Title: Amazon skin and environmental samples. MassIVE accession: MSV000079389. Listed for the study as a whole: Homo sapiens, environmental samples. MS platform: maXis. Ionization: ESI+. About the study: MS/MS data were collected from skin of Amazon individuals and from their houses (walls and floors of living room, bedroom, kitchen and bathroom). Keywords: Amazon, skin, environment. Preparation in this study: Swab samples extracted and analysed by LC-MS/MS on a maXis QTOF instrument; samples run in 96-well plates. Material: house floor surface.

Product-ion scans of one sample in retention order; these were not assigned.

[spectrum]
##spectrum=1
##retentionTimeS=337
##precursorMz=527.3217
peak	M/Z	Intensity
1	527.325	999
2	525.322	426
3	509.303	381
4	508.337	374
5	495.349	359
6	493.312	366
7	455.348	366
8	385.223	659
9	373.194	400
10	369.233	555
11	339.221	692
12	227.127	833
13	213.112	533
14	167.109	422
15	127.112	407
16	125.095	374
17	107.083	418
18	99.043	562

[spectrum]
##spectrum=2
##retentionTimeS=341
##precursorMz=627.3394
peak	M/Z	Intensity
1	627.339	208
2	627.333	330
3	625.329	602
4	610.331	545
5	609.327	618
6	453.252	398
7	439.234	499
8	437.215	169
9	415.232	231
10	401.213	325
11	397.216	277
12	383.209	386
13	267.158	164
14	227.128	999
15	213.113	331
16	172.107	195
17	171.102	270
18	105.068	175

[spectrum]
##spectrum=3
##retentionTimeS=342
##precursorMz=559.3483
peak	M/Z	Intensity
1	557.334	530
2	557.301	999
3	543.320	590
4	541.329	999
5	539.352	845
6	503.278	479
7	373.218	544
8	371.244	557
9	355.257	590
10	355.206	571
11	227.128	516
12	221.156	637
13	213.117	748
14	187.130	525
15	185.115	576
16	172.104	548
17	155.119	604
18	131.083	493

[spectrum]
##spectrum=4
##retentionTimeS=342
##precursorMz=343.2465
peak	M/Z	Intensity
1	343.245	999
2	341.259	212
3	326.215	206
4	308.298	263
5	231.147	212
6	215.132	212
7	189.116	240
8	187.096	535
9	173.121	412
10	157.086	263
11	151.110	309
12	133.102	332
13	125.096	366
14	109.102	286
15	97.100	243
16	96.093	206
17	95.085	212
18	87.044	332

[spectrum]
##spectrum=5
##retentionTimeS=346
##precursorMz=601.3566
peak	M/Z	Intensity
1	599.375	369
2	599.344	597
3	583.346	774
4	581.326	398
5	566.321	369
6	565.338	538
7	413.233	509
8	411.231	398
9	395.249	420
10	387.240	612
11	275.171	350
12	253.144	737
13	227.127	999
14	213.116	829
15	183.102	354
16	171.098	361
17	125.095	671
18	109.101	490

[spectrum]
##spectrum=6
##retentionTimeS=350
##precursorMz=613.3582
peak	M/Z	Intensity
1	611.345	452
2	611.313	258
3	610.325	340
4	595.347	801
5	453.244	514
6	426.254	234
7	425.252	300
8	387.233	371
9	369.229	596
10	301.177	534
11	227.127	999
12	217.121	311
13	213.119	236
14	209.116	351
15	191.142	238
16	189.117	305
17	171.101	376
18	163.111	545

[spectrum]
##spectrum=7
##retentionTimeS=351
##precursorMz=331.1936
peak	M/Z	Intensity
1	331.196	999
2	315.185	344
3	314.189	392
4	313.177	699
5	305.140	312
6	293.247	451
7	293.198	316
8	271.224	428
9	223.079	284
10	222.118	360
11	187.098	264
12	161.133	412
13	157.123	480
14	155.102	340
15	139.111	272
16	131.107	264
17	121.098	376
18	87.044	320

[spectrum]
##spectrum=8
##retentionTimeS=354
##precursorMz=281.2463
peak	M/Z	Intensity
1	281.244	753
2	265.217	549
3	263.236	706
4	263.198	732
5	207.207	377
6	179.177	832
7	171.141	371
8	165.130	591
9	155.143	675
10	151.111	507
11	147.118	523
12	141.126	403
13	139.112	424
14	124.121	382
15	123.080	999
16	111.117	601
17	95.085	434
18	85.099	450

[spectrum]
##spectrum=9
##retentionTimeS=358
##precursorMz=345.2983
peak	M/Z	Intensity
1	327.292	438
2	327.255	404
3	326.270	961
4	309.276	370
5	308.267	395
6	298.271	493
7	289.260	357
8	263.238	383
9	256.232	459
10	255.232	999
11	245.226	455
12	191.106	344
13	167.148	374
14	165.125	548
15	153.161	357
16	135.115	378
17	127.111	438
18	91.054	489

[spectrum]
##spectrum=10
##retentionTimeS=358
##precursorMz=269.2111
peak	M/Z	Intensity
1	269.213	999
2	252.202	335
3	251.201	619
4	235.208	367
5	219.203	367
6	217.199	312
7	214.082	348
8	209.120	307
9	168.113	298
10	159.113	339
11	157.018	298
12	141.090	399
13	137.130	376
14	133.101	550
15	127.111	380
16	123.082	325
17	111.116	335
18	97.103	325

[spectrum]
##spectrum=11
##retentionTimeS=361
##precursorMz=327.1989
peak	M/Z	Intensity
1	327.202	999
2	317.179	246
3	309.203	324
4	291.205	310
5	285.274	317
6	283.296	230
7	269.205	395
8	251.198	236
9	249.198	233
10	245.227	230
11	243.184	230
12	235.224	233
13	223.123	300
14	195.076	324
15	167.105	307
16	161.121	230
17	119.087	260
18	111.083	233

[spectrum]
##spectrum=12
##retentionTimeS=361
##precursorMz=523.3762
peak	M/Z	Intensity
1	521.343	513
2	508.360	580
3	507.355	500
4	504.312	506
5	490.375	746
6	487.336	706
7	317.211	539
8	295.187	653
9	275.210	653
10	247.143	746
11	245.135	806
12	215.161	819
13	184.077	513
14	157.125	700
15	123.118	506
16	99.085	999
17	99.045	752
18	97.064	493

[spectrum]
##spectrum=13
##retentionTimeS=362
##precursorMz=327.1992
peak	M/Z	Intensity
1	327.195	999
2	313.729	153
3	286.185	139
4	273.255	143
5	223.138	190
6	199.060	169
7	194.116	135
8	185.021	127
9	181.159	143
10	171.019	145
11	157.129	151
12	125.129	143
13	125.098	127
14	119.085	220
15	113.099	129
16	107.086	137
17	105.072	141
18	91.053	337

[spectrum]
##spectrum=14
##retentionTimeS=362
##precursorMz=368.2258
peak	M/Z	Intensity
1	351.266	93
2	349.244	67
3	346.211	189
4	345.210	999
5	329.195	82
6	328.204	202
7	327.200	848
8	307.267	71
9	293.209	72
10	237.228	58
11	217.161	50
12	185.027	140
13	175.146	56
14	165.030	61
15	159.012	72
16	105.069	75
17	92.062	89
18	91.057	91

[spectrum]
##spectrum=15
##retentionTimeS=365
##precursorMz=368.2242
peak	M/Z	Intensity
1	352.257	86
2	351.252	98
3	349.241	70
4	347.204	89
5	346.213	228
6	345.210	993
7	329.200	144
8	328.202	114
9	327.199	999
10	310.193	92
11	293.211	130
12	231.071	82
13	213.063	75
14	159.007	104
15	133.100	75
16	121.105	82
17	109.103	69
18	91.054	97

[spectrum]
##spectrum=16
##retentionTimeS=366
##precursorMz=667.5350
peak	M/Z	Intensity
1	665.433	147
2	665.392	184
3	664.399	218
4	651.397	197
5	465.266	154
6	387.243	158
7	315.224	193
8	281.189	147
9	251.145	223
10	228.131	154
11	207.170	154
12	203.114	243
13	199.110	175
14	193.123	165
15	165.094	159
16	155.141	149
17	145.122	999
18	133.103	175

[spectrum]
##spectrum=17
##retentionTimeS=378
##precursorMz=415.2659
peak	M/Z	Intensity
1	415.266	999
2	398.294	87
3	397.347	45
4	397.292	51
5	395.337	48
6	357.261	60
7	301.180	42
8	221.111	43
9	201.162	54
10	151.116	74
11	143.070	73
12	123.111	60
13	121.098	57
14	119.091	44
15	117.074	43
16	111.121	48
17	99.070	42
18	97.099	47

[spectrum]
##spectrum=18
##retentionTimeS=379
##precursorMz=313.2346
peak	M/Z	Intensity
1	313.234	999
2	300.132	49
3	295.222	72
4	279.233	49
5	277.210	56
6	267.170	47
7	238.221	52
8	237.217	48
9	207.144	48
10	193.152	80
11	185.116	46
12	178.115	52
13	167.141	46
14	165.118	48
15	150.143	47
16	149.058	94
17	127.108	61
18	97.065	71

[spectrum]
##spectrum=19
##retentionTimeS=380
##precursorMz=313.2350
peak	M/Z	Intensity
1	313.234	999
2	300.160	72
3	295.229	60
4	293.255	59
5	277.219	87
6	265.233	59
7	237.219	70
8	227.147	78
9	155.105	58
10	139.111	78
11	137.102	73
12	135.115	156
13	127.107	98
14	124.090	71
15	123.122	148
16	111.079	91
17	110.073	60
18	107.090	65

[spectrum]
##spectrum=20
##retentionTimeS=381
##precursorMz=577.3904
peak	M/Z	Intensity
1	577.391	999
2	575.341	75
3	557.359	93
4	541.369	85
5	387.250	83
6	367.208	74
7	321.246	81
8	305.210	101
9	281.257	79
10	227.125	111
11	189.112	110
12	181.129	74
13	171.097	88
14	166.076	75
15	157.123	75
16	133.098	82
17	125.092	92
18	111.081	82

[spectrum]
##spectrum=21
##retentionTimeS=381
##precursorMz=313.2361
peak	M/Z	Intensity
1	313.234	999
2	304.159	62
3	297.350	67
4	297.191	58
5	295.228	129
6	293.220	75
7	291.136	57
8	267.167	57
9	231.210	78
10	171.101	58
11	139.081	101
12	133.102	56
13	127.109	56
14	125.131	56
15	125.098	65
16	109.100	103
17	107.083	91
18	97.100	53

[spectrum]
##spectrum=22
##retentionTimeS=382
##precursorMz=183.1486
peak	M/Z	Intensity
1	183.147	999
2	170.095	133
3	167.105	139
4	165.093	421
5	157.140	239
6	156.138	736
7	155.106	133
8	143.960	173
9	123.113	212
10	123.082	194
11	121.066	170
12	109.097	197
13	105.035	242
14	99.047	151
15	97.064	200
16	95.085	133
17	93.068	176
18	83.055	148

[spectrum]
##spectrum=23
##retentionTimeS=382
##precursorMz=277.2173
peak	M/Z	Intensity
1	277.214	999
2	261.228	234
3	236.187	337
4	235.168	541
5	217.051	260
6	201.130	241
7	188.101	223
8	179.143	329
9	172.123	252
10	159.115	351
11	149.021	629
12	138.128	391
13	125.096	285
14	123.080	351
15	109.099	238
16	107.087	428
17	99.077	249
18	87.045	304

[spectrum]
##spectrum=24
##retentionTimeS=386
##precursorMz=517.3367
peak	M/Z	Intensity
1	515.345	360
2	500.321	557
3	499.324	999
4	374.222	407
5	373.223	380
6	372.249	357
7	371.242	849
8	357.232	486
9	355.214	527
10	343.246	433
11	329.272	312
12	245.141	521
13	232.124	354
14	227.128	955
15	221.141	315
16	201.148	572
17	129.094	327
18	125.093	330

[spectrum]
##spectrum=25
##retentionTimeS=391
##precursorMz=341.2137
peak	M/Z	Intensity
1	341.215	999
2	339.292	274
3	323.215	232
4	303.230	206
5	283.269	206
6	277.218	266
7	221.165	208
8	217.197	203
9	195.054	208
10	185.025	237
11	171.011	443
12	155.104	198
13	153.105	214
14	137.102	206
15	131.087	219
16	117.075	198
17	91.056	414
18	85.099	243

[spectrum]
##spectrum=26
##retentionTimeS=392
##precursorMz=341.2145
peak	M/Z	Intensity
1	341.216	999
2	339.288	362
3	339.249	267
4	323.296	293
5	323.255	336
6	305.246	365
7	263.238	247
8	185.027	313
9	173.008	238
10	171.012	482
11	161.131	321
12	159.013	321
13	151.115	235
14	112.123	270
15	107.084	365
16	97.100	330
17	95.083	247
18	91.054	321

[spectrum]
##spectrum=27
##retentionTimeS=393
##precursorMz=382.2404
peak	M/Z	Intensity
1	380.343	106
2	360.228	197
3	359.229	999
4	359.184	114
5	343.219	121
6	342.221	182
7	341.216	902
8	331.194	124
9	324.328	355
10	323.204	131
11	303.162	120
12	220.226	102
13	209.062	132
14	185.026	105
15	169.031	131
16	151.019	145
17	133.100	131
18	91.056	203

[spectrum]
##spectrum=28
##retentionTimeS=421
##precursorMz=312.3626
peak	M/Z	Intensity
1	312.362	999
2	299.155	25
3	295.190	22
4	293.244	61
5	279.269	35
6	265.258	32
7	261.186	22
8	253.234	22
9	245.138	26
10	213.048	22
11	197.156	31
12	175.096	24
13	170.108	24
14	161.103	28
15	126.143	27
16	109.062	27
17	95.086	36
18	85.042	35

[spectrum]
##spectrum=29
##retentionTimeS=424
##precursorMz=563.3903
peak	M/Z	Intensity
1	561.395	533
2	543.409	45
3	463.326	43
4	401.341	99
5	385.330	50
6	384.334	348
7	383.329	999
8	273.146	49
9	267.157	85
10	265.103	48
11	247.178	53
12	187.138	45
13	177.090	44
14	159.117	61
15	145.128	47
16	137.134	41
17	133.090	46
18	115.078	59

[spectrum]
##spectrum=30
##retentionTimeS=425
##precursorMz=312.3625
peak	M/Z	Intensity
1	312.362	999
2	289.700	35
3	277.203	33
4	275.236	53
5	269.175	41
6	254.115	33
7	239.236	38
8	211.166	55
9	211.056	45
10	189.154	33
11	165.127	37
12	161.136	32
13	155.109	33
14	149.137	35
15	125.098	32
16	99.041	32
17	95.085	49
18	76.040	66

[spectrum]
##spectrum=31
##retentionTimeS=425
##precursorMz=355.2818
peak	M/Z	Intensity
1	355.283	999
2	353.303	97
3	344.717	107
4	336.303	217
5	335.260	101
6	334.212	92
7	321.246	128
8	299.249	96
9	297.243	144
10	263.234	141
11	253.177	89
12	245.228	116
13	220.214	92
14	186.102	95
15	180.181	89
16	129.070	143
17	109.103	108
18	95.084	99

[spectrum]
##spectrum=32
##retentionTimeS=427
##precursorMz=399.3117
peak	M/Z	Intensity
1	399.311	999
2	397.368	92
3	397.334	74
4	397.299	89
5	383.333	68
6	381.350	62
7	328.725	57
8	285.106	52
9	281.195	51
10	271.247	52
11	261.269	51
12	192.152	59
13	191.178	84
14	187.154	52
15	143.072	56
16	123.119	155
17	111.080	89
18	95.084	88

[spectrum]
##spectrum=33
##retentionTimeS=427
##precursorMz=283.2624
peak	M/Z	Intensity
1	283.265	999
2	265.251	516
3	261.218	604
4	247.240	596
5	241.155	604
6	213.129	556
7	207.172	508
8	185.154	548
9	181.196	508
10	163.148	774
11	151.146	895
12	148.079	564
13	135.115	500
14	125.093	677
15	124.119	524
16	115.071	500
17	109.097	588
18	87.085	500

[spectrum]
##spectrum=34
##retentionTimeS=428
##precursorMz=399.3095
peak	M/Z	Intensity
1	399.307	999
2	397.327	87
3	390.236	66
4	367.295	59
5	311.289	69
6	268.266	49
7	240.115	57
8	213.074	49
9	199.072	62
10	175.148	62
11	173.113	48
12	161.131	52
13	147.125	53
14	139.149	62
15	139.081	51
16	137.060	48
17	125.131	64
18	95.088	49

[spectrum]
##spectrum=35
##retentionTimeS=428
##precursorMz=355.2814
peak	M/Z	Intensity
1	355.281	999
2	353.352	215
3	353.200	118
4	336.293	133
5	331.300	141
6	324.178	100
7	321.285	101
8	319.268	95
9	245.221	184
10	209.117	94
11	205.105	98
12	201.007	95
13	193.209	105
14	173.131	107
15	167.177	105
16	121.102	104
17	95.086	103
18	77.008	108

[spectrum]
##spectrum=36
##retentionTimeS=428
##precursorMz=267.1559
peak	M/Z	Intensity
1	267.157	999
2	265.132	76
3	250.216	75
4	248.126	81
5	233.173	75
6	223.126	86
7	187.117	99
8	187.096	81
9	186.111	99
10	172.100	95
11	172.016	85
12	137.058	76
13	126.091	75
14	125.098	79
15	125.055	81
16	101.059	99
17	99.046	96
18	81.068	99

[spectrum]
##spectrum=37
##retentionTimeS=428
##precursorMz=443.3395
peak	M/Z	Intensity
1	443.335	999
2	441.312	170
3	427.351	145
4	427.316	211
5	425.304	153
6	407.334	183
7	304.672	137
8	285.184	173
9	217.194	135
10	199.148	183
11	191.171	171
12	175.114	158
13	167.141	184
14	163.151	160
15	149.099	183
16	119.081	173
17	109.100	188
18	97.066	181

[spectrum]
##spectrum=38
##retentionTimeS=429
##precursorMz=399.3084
peak	M/Z	Intensity
1	399.309	999
2	397.379	67
3	397.227	67
4	396.355	65
5	380.236	66
6	365.299	81
7	299.164	72
8	253.228	63
9	185.127	69
10	157.100	68
11	153.156	67
12	145.107	78
13	112.114	68
14	112.089	62
15	109.103	64
16	109.065	104
17	99.116	74
18	98.109	84

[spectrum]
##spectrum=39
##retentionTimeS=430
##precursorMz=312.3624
peak	M/Z	Intensity
1	312.362	999
2	295.271	53
3	295.230	67
4	293.214	65
5	289.682	53
6	277.254	87
7	275.200	97
8	267.266	79
9	209.117	57
10	195.173	60
11	175.107	63
12	169.126	65
13	163.113	54
14	153.166	53
15	142.131	75
16	139.114	61
17	135.084	54
18	93.066	53

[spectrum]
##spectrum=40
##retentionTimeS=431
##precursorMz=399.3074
peak	M/Z	Intensity
1	399.308	999
2	397.297	72
3	391.278	74
4	383.266	58
5	382.327	62
6	381.337	80
7	365.241	68
8	347.328	67
9	311.288	69
10	299.161	98
11	280.243	68
12	256.144	58
13	229.199	54
14	228.143	56
15	178.174	54
16	143.078	57
17	123.116	55
18	99.082	59

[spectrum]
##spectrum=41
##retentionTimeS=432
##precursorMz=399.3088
peak	M/Z	Intensity
1	399.309	999
2	397.339	90
3	397.295	119
4	383.315	79
5	381.309	78
6	367.722	91
7	353.195	78
8	350.202	82
9	299.167	72
10	293.206	69
11	255.012	82
12	233.167	75
13	229.114	77
14	175.151	82
15	167.177	69
16	143.009	104
17	135.118	77
18	123.117	69

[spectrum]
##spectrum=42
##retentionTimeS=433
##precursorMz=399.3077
peak	M/Z	Intensity
1	399.310	999
2	397.345	126
3	397.296	74
4	383.281	59
5	379.286	74
6	377.732	75
7	365.293	61
8	363.319	64
9	341.201	75
10	336.316	62
11	285.244	62
12	196.130	61
13	176.160	64
14	123.127	61
15	109.104	58
16	97.100	88
17	97.064	68
18	95.044	63

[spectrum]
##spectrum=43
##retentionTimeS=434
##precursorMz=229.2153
peak	M/Z	Intensity
1	229.214	999
2	227.144	120
3	210.166	125
4	191.187	129
5	172.096	98
6	171.097	109
7	139.109	97
8	135.117	111
9	123.074	109
10	121.086	106
11	115.074	134
12	103.074	152
13	99.082	102
14	97.100	97
15	97.064	102
16	96.088	116
17	89.059	111
18	85.100	136

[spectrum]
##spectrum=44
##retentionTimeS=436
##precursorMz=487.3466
peak	M/Z	Intensity
1	485.392	129
2	485.323	249
3	485.284	129
4	484.364	161
5	470.333	267
6	469.332	999
7	467.346	98
8	441.331	100
9	439.318	222
10	409.295	117
11	381.343	94
12	331.206	94
13	289.193	101
14	213.164	98
15	203.105	96
16	199.149	114
17	189.159	101
18	135.117	124

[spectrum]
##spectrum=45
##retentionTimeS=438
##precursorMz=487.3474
peak	M/Z	Intensity
1	485.328	671
2	472.350	300
3	471.330	287
4	470.329	785
5	469.330	999
6	468.405	451
7	467.329	293
8	441.333	300
9	440.310	243
10	439.328	381
11	423.322	290
12	353.286	268
13	333.192	265
14	316.273	258
15	237.087	243
16	218.146	246
17	201.168	281
18	129.062	236

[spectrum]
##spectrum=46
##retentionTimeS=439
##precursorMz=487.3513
peak	M/Z	Intensity
1	487.356	999
2	485.327	255
3	485.287	223
4	485.107	149
5	471.328	112
6	469.419	151
7	469.334	196
8	468.406	268
9	467.352	168
10	439.315	137
11	368.258	113
12	321.267	143
13	285.270	117
14	285.180	143
15	189.160	140
16	153.097	156
17	135.117	116
18	133.092	168

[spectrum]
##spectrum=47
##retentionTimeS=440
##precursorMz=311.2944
peak	M/Z	Intensity
1	309.203	401
2	295.201	401
3	293.283	999
4	291.167	395
5	274.202	384
6	269.254	445
7	237.228	390
8	191.142	395
9	167.145	478
10	163.144	763
11	158.129	417
12	135.113	467
13	129.094	692
14	125.097	752
15	123.120	511
16	97.066	533
17	95.086	390
18	83.082	577

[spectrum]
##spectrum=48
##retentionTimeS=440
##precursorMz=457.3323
peak	M/Z	Intensity
1	455.345	999
2	455.274	463
3	454.345	573
4	437.346	490
5	329.248	430
6	326.295	416
7	325.292	814
8	255.206	421
9	245.225	837
10	213.166	495
11	205.126	495
12	193.090	430
13	183.113	472
14	153.164	522
15	135.042	481
16	133.100	490
17	121.101	578
18	95.087	485

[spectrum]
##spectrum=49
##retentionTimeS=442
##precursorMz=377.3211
peak	M/Z	Intensity
1	377.323	999
2	363.311	153
3	350.254	160
4	325.238	169
5	251.175	224
6	224.113	185
7	221.020	151
8	195.124	140
9	177.009	140
10	176.971	144
11	171.116	190
12	159.115	176
13	158.996	176
14	157.102	235
15	155.084	245
16	135.117	155
17	125.132	254
18	101.057	146

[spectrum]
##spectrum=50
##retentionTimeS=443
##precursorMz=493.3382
peak	M/Z	Intensity
1	493.337	999
2	491.332	838
3	491.280	314
4	454.300	310
5	414.328	296
6	413.327	438
7	394.395	344
8	307.183	457
9	265.170	367
10	254.141	322
11	213.045	296
12	188.100	517
13	177.115	404
14	166.094	292
15	144.117	284
16	133.086	857
17	97.098	460
18	89.060	486

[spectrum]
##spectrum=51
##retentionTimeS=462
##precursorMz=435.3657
peak	M/Z	Intensity
1	435.364	999
2	433.350	163
3	417.342	177
4	413.209	165
5	403.324	186
6	380.348	190
7	283.263	220
8	247.187	251
9	247.161	245
10	239.148	220
11	187.141	215
12	177.117	270
13	137.130	193
14	134.097	181
15	133.087	401
16	108.072	163
17	97.100	270
18	89.060	258

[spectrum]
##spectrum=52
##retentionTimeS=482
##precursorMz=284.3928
peak	M/Z	Intensity
1	282.337	446
2	199.240	565
3	191.244	518
4	185.218	410
5	181.221	785
6	163.202	446
7	153.180	958
8	149.187	999
9	144.164	416
10	139.160	648
11	135.164	529
12	116.142	452
13	115.113	636
14	105.103	505
15	102.126	862
16	97.134	660
17	83.077	452
18	81.097	392

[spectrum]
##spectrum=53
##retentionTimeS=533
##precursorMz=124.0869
peak	M/Z	Intensity
1	124.086	999
2	96.078	21

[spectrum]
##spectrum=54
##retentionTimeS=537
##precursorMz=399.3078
peak	M/Z	Intensity
1	399.309	999
2	397.281	48
3	311.129	41
4	300.164	40
5	299.164	124
6	293.213	40
7	271.211	44
8	253.193	41
9	243.091	41
10	215.087	40
11	204.992	40
12	199.073	98
13	193.162	46
14	135.117	38
15	133.109	63
16	117.066	63
17	101.057	57
18	99.041	69

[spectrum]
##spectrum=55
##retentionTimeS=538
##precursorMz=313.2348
peak	M/Z	Intensity
1	313.236	999
2	311.189	52
3	310.250	44
4	294.214	53
5	284.154	61
6	279.156	42
7	271.257	44
8	268.302	55
9	265.146	53
10	215.093	47
11	211.166	48
12	176.150	52
13	173.053	42
14	171.120	45
15	169.119	55
16	145.061	52
17	141.095	53
18	129.058	54

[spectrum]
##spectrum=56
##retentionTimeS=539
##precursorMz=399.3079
peak	M/Z	Intensity
1	399.308	999
2	397.349	97
3	397.301	57
4	397.180	47
5	327.296	54
6	299.161	61
7	241.102	47
8	229.949	52
9	199.076	53
10	193.008	49
11	191.145	49
12	190.999	63
13	181.129	61
14	135.112	58
15	123.114	66
16	111.121	55
17	105.069	47
18	95.083	55

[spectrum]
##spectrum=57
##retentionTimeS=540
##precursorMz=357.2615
peak	M/Z	Intensity
1	357.261	999
2	355.374	35
3	355.283	300
4	355.207	49
5	353.357	44
6	318.164	39
7	269.238	40
8	252.062	47
9	251.170	46
10	207.139	45
11	185.008	33
12	167.075	38
13	158.079	38
14	139.114	50
15	109.066	59
16	97.098	41
17	89.067	50
18	87.043	38

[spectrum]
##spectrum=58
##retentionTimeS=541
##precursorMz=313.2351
peak	M/Z	Intensity
1	313.235	999
2	311.122	37
3	297.257	39
4	297.138	31
5	295.181	35
6	290.079	30
7	277.191	52
8	263.127	49
9	254.106	31
10	219.124	35
11	190.135	30
12	187.096	51
13	178.209	42
14	165.125	42
15	155.107	36
16	153.987	47
17	147.118	39
18	123.087	54

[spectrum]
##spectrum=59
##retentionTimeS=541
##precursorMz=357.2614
peak	M/Z	Intensity
1	357.263	999
2	355.718	30
3	355.408	29
4	355.370	31
5	355.283	249
6	355.191	41
7	338.347	27
8	337.346	29
9	324.171	37
10	311.122	22
11	310.201	29
12	255.032	27
13	222.092	34
14	196.086	35
15	177.085	35
16	169.093	50
17	114.066	24
18	112.116	37

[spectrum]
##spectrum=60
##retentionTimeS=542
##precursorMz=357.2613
peak	M/Z	Intensity
1	357.262	999
2	355.284	440
3	355.236	44
4	348.712	29
5	340.204	26
6	339.350	26
7	338.348	60
8	296.155	26
9	283.186	26
10	270.194	26
11	267.222	25
12	227.124	33
13	215.187	32
14	173.082	37
15	149.095	33
16	126.080	33
17	123.120	29
18	108.097	26

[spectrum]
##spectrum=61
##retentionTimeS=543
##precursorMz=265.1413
peak	M/Z	Intensity
1	265.142	999
2	252.091	179
3	250.295	127
4	249.141	403
5	247.169	127
6	247.119	130
7	235.130	157
8	209.112	135
9	203.144	102
10	195.129	132
11	183.136	110
12	138.091	116
13	123.043	146
14	111.102	168
15	109.072	113
16	99.043	155
17	95.083	124
18	89.067	144

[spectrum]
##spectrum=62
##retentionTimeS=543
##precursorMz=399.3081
peak	M/Z	Intensity
1	399.308	999
2	397.379	96
3	397.334	53
4	397.295	67
5	380.341	36
6	299.162	76
7	294.911	38
8	291.310	37
9	288.271	38
10	243.209	51
11	199.080	49
12	194.153	38
13	175.151	57
14	171.118	44
15	153.090	40
16	149.131	44
17	111.120	37
18	109.101	53

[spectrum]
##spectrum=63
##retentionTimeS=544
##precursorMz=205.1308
peak	M/Z	Intensity
1	205.132	999
2	196.130	203
3	189.072	190
4	188.079	151
5	186.110	142
6	178.125	184
7	173.095	158
8	166.110	200
9	165.133	161
10	165.084	164
11	163.098	190
12	161.108	122
13	145.107	206
14	135.094	219
15	130.086	193
16	115.978	177
17	102.063	242
18	101.061	164

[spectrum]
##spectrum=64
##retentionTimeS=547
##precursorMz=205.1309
peak	M/Z	Intensity
1	205.131	999
2	188.155	171
3	187.099	379
4	180.987	102
5	178.123	237
6	165.135	155
7	165.111	185
8	164.079	102
9	163.138	162
10	160.959	109
11	144.989	211
12	144.099	171
13	137.962	119
14	130.086	300
15	109.097	73
16	108.041	46
17	101.060	221
18	87.041	112

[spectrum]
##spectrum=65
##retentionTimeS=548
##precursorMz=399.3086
peak	M/Z	Intensity
1	399.309	999
2	397.384	86
3	397.292	36
4	384.309	31
5	381.322	33
6	359.229	40
7	299.155	35
8	261.106	28
9	254.094	42
10	240.103	29
11	205.083	35
12	187.150	34
13	177.114	34
14	176.158	28
15	165.163	29
16	161.128	55
17	157.086	30
18	101.093	29

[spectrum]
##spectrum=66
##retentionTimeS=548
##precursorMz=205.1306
peak	M/Z	Intensity
1	205.129	999
2	188.889	100
3	187.099	243
4	178.118	169
5	169.087	248
6	163.113	201
7	162.082	254
8	160.994	174
9	158.082	238
10	148.092	349
11	147.092	180
12	144.100	301
13	130.083	233

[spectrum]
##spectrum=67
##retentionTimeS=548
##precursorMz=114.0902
peak	M/Z	Intensity
1	114.093	999
2	97.066	238

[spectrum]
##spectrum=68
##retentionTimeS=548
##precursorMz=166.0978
peak	M/Z	Intensity
1	166.099	999
2	126.091	179
3	126.076	202
4	125.083	560
5	124.085	745
6	107.063	234

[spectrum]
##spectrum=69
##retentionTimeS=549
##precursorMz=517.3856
peak	M/Z	Intensity
1	517.386	999
2	515.858	155
3	515.405	122
4	515.377	199
5	506.331	77
6	480.402	72
7	393.243	85
8	383.289	72
9	297.062	74
10	287.131	88
11	281.256	107
12	258.296	83
13	235.129	207
14	234.123	124
15	233.115	484
16	208.962	72
17	139.114	83
18	125.087	71

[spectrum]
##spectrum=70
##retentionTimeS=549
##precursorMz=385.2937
peak	M/Z	Intensity
1	385.292	999
2	383.318	93
3	383.266	61
4	383.067	54
5	369.203	66
6	367.341	61
7	362.193	81
8	330.144	72
9	319.044	101
10	263.285	49
11	241.099	55
12	219.206	51
13	202.091	49
14	183.109	64
15	161.103	51
16	151.080	96
17	135.119	115
18	109.101	54

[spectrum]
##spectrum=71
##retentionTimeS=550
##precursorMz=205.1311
peak	M/Z	Intensity
1	205.131	999
2	189.108	175
3	188.114	86
4	188.079	149
5	187.110	205
6	178.118	170
7	166.092	134
8	149.073	131
9	148.092	143
10	135.971	211
11	135.070	131
12	130.896	137
13	122.068	110
14	101.060	166

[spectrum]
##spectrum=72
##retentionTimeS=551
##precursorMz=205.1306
peak	M/Z	Intensity
1	205.130	999
2	181.970	111
3	178.145	106
4	178.110	127
5	165.109	118
6	164.084	77
7	163.105	111
8	148.089	84
9	147.089	151
10	147.053	77
11	144.099	108
12	131.089	93
13	130.087	122
14	124.075	133
15	123.067	97
16	102.065	142
17	101.059	226
18	87.042	140

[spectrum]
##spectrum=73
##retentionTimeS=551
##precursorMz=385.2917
peak	M/Z	Intensity
1	385.291	999
2	383.435	66
3	383.314	75
4	383.260	71
5	349.766	58
6	345.230	89
7	345.179	103
8	338.342	72
9	317.976	68
10	304.155	55
11	291.197	71
12	240.081	55
13	238.126	59
14	168.101	80
15	119.055	112
16	113.097	142
17	99.078	81
18	98.105	86

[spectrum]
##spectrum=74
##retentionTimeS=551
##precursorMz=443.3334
peak	M/Z	Intensity
1	443.334	999
2	441.354	126
3	441.296	240
4	441.173	102
5	391.231	77
6	390.405	80
7	363.188	71
8	326.300	80
9	283.082	69
10	233.231	97
11	229.072	72
12	215.153	76
13	203.179	90
14	191.177	81
15	179.144	88
16	135.113	69
17	123.116	84
18	111.077	81
